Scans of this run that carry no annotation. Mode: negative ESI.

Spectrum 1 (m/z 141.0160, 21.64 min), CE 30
59.0127  100
111.8157  24
69.7976  23
58.8052  23
88.2479  21
76.8865  20
128.7357  20
51.6820  20
58.7954  19
57.6261  19
83.8455  19
111.3094  19
81.6637  18
50.4959  17

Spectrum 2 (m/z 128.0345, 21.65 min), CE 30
128.0344  100
111.8831  8
61.0265  6
91.9802  6

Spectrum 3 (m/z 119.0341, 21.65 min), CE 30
94.0288  100
107.2908  86
82.4528  79
87.8688  77
105.5794  69

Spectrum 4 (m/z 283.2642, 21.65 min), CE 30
283.2642  100
282.9523  1

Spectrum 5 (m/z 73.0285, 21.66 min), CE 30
73.0284  100
51.9438  1
66.0384  1

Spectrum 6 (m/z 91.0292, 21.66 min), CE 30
91.0292  100
50.0026  8
64.0182  2
85.8905  1

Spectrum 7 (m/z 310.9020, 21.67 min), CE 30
274.8808  100
292.8914  54
232.9244  2

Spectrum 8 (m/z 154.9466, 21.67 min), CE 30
59.0127  100
154.9466  13

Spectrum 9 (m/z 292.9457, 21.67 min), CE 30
274.8808  100
232.9243  20

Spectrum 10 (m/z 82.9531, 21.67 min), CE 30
82.9532  100
66.9582  4

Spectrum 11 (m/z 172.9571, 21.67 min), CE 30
154.9466  100
172.9573  14

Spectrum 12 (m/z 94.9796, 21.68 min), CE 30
76.9690  100
94.9796  29

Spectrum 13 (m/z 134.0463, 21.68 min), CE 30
134.0463  100
107.0354  8
92.0244  2
129.9272  1
79.0425  1

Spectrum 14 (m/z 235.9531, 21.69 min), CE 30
61.9873  100

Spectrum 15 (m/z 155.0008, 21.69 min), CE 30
59.0127  100

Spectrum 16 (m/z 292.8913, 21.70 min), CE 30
274.8808  100
292.8914  25
232.9243  21

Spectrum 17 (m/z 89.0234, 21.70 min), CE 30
89.0234  100
87.0076  2
85.8868  1
71.0128  1
53.9223  1
64.0602  1

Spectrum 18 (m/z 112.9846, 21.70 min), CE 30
68.9946  100
112.9848  10
100.8740  7
54.0473  6

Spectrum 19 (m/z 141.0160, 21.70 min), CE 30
59.0128  100
126.9430  21
105.1238  20
100.0492  19

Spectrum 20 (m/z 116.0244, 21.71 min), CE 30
116.0245  100
89.0134  11
65.0134  2
102.0871  1

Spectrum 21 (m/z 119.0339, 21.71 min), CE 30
50.0217  100
50.0295  100
95.8727  98
100.1300  96
92.0375  89

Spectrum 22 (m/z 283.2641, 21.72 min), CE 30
283.2642  100
282.9562  1

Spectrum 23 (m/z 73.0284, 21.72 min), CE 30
73.0284  100
64.0234  1
61.0775  1

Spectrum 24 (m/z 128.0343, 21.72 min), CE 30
128.0343  100
121.1115  9
64.3975  7
51.1395  6
125.8180  6
77.8202  6
59.4320  5

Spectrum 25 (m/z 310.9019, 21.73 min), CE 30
274.8808  100
292.8914  56

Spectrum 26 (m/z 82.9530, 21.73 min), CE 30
82.9531  100
66.9581  4

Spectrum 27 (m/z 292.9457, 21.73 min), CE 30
274.8810  100
232.9245  21

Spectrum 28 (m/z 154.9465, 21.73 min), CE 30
59.0127  100
154.9466  10

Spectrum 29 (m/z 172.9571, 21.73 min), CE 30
154.9465  100
172.9572  14

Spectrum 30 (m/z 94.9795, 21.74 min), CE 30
76.9689  100
94.9796  31

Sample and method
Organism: Mus musculus
Mass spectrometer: Thermo Q Exactive HF-X Orbitrap
Run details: method: HILIC negative mode; genotype: hepatic Pptc7 knockout; material: Liver; extract: acetonitrile/methanol/water 4/4/2; treatment: fasting 18 h
Dataset: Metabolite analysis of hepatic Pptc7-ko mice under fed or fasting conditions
